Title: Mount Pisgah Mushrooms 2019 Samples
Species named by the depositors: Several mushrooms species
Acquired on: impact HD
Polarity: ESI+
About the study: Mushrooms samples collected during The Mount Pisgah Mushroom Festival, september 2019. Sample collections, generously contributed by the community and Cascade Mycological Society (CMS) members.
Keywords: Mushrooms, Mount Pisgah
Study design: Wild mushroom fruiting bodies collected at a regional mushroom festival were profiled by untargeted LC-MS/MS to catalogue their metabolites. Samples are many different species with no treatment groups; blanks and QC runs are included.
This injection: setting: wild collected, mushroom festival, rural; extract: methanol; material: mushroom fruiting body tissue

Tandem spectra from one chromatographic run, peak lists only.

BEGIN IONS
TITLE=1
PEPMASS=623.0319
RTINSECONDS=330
393.9654 19
413.9696 12
415.9674 13
455.9846 20
475.9885 18
477.9865 35
540.0052 92
541.0070 11
558.0134 25
623.0330 100
END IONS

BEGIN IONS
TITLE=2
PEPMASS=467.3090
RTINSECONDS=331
237.1490 5
265.0760 6
267.0532 5
279.0895 5
337.1681 6
345.1743 6
363.1849 5
391.1824 7
465.2903 7
467.3098 100
END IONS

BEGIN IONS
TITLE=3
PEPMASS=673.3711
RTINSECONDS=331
133.0791 3
184.0603 3
201.1061 24
257.1458 3
629.3657 4
655.3655 7
657.3598 4
670.4510 3
671.3979 4
673.3713 100
END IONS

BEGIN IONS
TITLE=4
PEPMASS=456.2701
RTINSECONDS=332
134.0379 19
312.1847 87
313.1888 19
322.2428 28
350.2387 41
368.2500 39
396.2457 100
397.2496 29
412.2421 48
413.2455 15
END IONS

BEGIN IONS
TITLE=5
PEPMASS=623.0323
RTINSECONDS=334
393.9628 18
413.9697 9
415.9690 9
455.9817 15
475.9895 19
477.9854 29
540.0033 87
541.0057 8
558.0123 22
623.0307 100
END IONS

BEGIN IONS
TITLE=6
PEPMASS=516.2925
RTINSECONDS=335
105.0445 9
147.0952 8
203.1617 21
210.0595 10
408.2449 13
426.2587 18
454.2550 45
455.2557 16
514.2768 100
516.2921 40
END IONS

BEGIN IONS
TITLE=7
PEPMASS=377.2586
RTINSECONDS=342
130.9780 13
157.0809 100
158.0856 15
159.0962 73
211.1314 13
237.1494 15
252.1733 10
253.1811 12
337.1917 12
377.2578 41
END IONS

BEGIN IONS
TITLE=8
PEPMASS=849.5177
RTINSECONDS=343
197.0583 4
333.2312 6
377.2565 10
408.3075 8
493.2182 12
495.2334 100
496.2325 37
497.2508 8
497.3524 5
END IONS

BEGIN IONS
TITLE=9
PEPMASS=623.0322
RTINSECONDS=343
289.9324 9
393.9650 12
413.9675 9
415.9666 11
455.9791 11
475.9888 17
477.9846 30
540.0045 84
558.0114 32
623.0300 100
END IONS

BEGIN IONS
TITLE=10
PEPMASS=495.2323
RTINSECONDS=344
147.0968 4
149.1106 6
189.1441 11
205.1787 4
337.1993 8
377.2502 5
393.3411 8
492.2066 5
493.2145 7
495.2311 100
END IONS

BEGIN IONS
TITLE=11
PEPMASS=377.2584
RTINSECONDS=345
93.0428 4
130.9812 9
148.9896 3
157.0805 5
167.0043 6
320.1876 6
337.1932 19
338.1995 12
355.2081 4
377.2572 100
END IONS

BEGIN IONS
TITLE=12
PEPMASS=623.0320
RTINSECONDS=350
331.9447 9
393.9649 17
413.9712 8
415.9658 9
455.9823 15
475.9904 15
477.9858 28
540.0038 78
558.0143 22
623.0315 100
END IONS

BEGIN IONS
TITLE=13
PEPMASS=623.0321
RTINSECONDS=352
393.9637 13
413.9735 7
415.9682 11
455.9820 11
475.9901 11
477.9846 22
540.0035 70
541.0067 7
558.0167 25
623.0311 100
END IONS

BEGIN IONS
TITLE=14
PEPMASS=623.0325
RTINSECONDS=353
393.9648 14
413.9734 9
415.9639 13
455.9846 11
475.9895 15
477.9845 23
540.0046 77
541.0076 9
558.0146 22
623.0326 100
END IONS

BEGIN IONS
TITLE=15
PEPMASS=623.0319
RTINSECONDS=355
351.9521 8
393.9626 14
413.9691 10
415.9664 11
455.9846 14
475.9892 19
477.9868 30
540.0033 76
558.0142 28
623.0320 100
END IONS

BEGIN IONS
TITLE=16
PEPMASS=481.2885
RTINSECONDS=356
171.0967 1
355.2162 51
356.2211 13
357.2258 2
373.2304 1
405.3454 1
479.3118 2
481.2881 100
END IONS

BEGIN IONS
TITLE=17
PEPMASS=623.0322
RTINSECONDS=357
393.9635 12
413.9722 10
415.9679 8
455.9837 11
475.9885 13
477.9825 24
540.0034 72
541.0065 9
558.0139 24
623.0326 100
END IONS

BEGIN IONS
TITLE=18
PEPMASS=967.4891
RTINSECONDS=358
379.2739 4
481.2895 11
482.2899 5
493.2914 3
493.3279 5
495.2306 100
496.2344 33
497.2412 7
498.2553 3
509.3542 3
END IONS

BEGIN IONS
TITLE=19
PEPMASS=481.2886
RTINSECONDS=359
133.0770 6
137.1112 4
147.0947 10
149.1091 4
159.0954 6
189.1465 5
355.2153 56
356.2199 18
479.3241 4
481.2888 100
END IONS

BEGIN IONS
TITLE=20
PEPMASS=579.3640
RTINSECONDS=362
391.3299 1
459.3179 19
460.3244 7
461.3258 1
477.3313 3
478.3329 1
519.3406 15
520.3444 7
521.3476 1
579.3648 100
END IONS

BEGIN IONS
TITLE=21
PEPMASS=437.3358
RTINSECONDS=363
95.0597 24
109.0747 43
135.0934 37
145.0801 27
147.0936 18
149.1128 18
189.1437 19
213.1511 18
339.2100 23
437.3381 100
END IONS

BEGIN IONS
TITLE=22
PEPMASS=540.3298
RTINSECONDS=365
147.0948 8
161.1114 14
208.1177 16
217.1796 17
424.3142 11
452.3102 8
498.3187 22
499.3223 11
512.3373 8
540.3294 100
END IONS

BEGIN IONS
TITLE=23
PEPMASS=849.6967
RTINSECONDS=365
184.0533 5
231.1191 4
385.2617 4
436.3329 100
437.1833 12
437.3364 33
437.3837 4
438.3479 5
END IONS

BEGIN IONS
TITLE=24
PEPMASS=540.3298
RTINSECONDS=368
147.0960 18
161.1127 23
208.1156 24
217.1792 28
254.1257 15
296.1381 17
452.3156 12
498.3204 21
512.3307 18
540.3289 100
END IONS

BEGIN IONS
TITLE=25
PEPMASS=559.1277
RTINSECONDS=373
223.0473 3
556.3323 4
559.1290 100
END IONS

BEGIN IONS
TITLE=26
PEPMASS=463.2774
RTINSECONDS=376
177.0360 2
355.2173 43
356.2210 10
379.2361 2
463.2771 100
END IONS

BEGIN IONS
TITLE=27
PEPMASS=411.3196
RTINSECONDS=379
83.0573 9
147.0568 8
173.0765 97
174.0778 16
175.0933 21
176.0994 10
191.0892 100
213.1130 12
215.1266 10
393.3105 20
END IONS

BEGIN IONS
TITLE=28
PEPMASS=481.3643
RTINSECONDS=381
109.0775 17
121.0782 22
135.0957 23
147.0946 19
161.0758 16
177.1452 30
191.1592 26
271.1935 16
421.3397 16
481.3635 100
END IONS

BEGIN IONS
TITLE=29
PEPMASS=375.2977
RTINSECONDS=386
157.0826 25
195.0990 24
209.1168 22
211.1326 14
223.1326 18
235.1337 39
249.1494 61
250.1565 63
251.1636 39
375.2977 100
END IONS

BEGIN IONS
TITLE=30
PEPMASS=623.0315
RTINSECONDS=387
393.9629 16
413.9740 11
415.9647 11
455.9820 18
475.9910 21
477.9844 27
540.0053 76
541.0066 9
558.0159 20
623.0326 100
END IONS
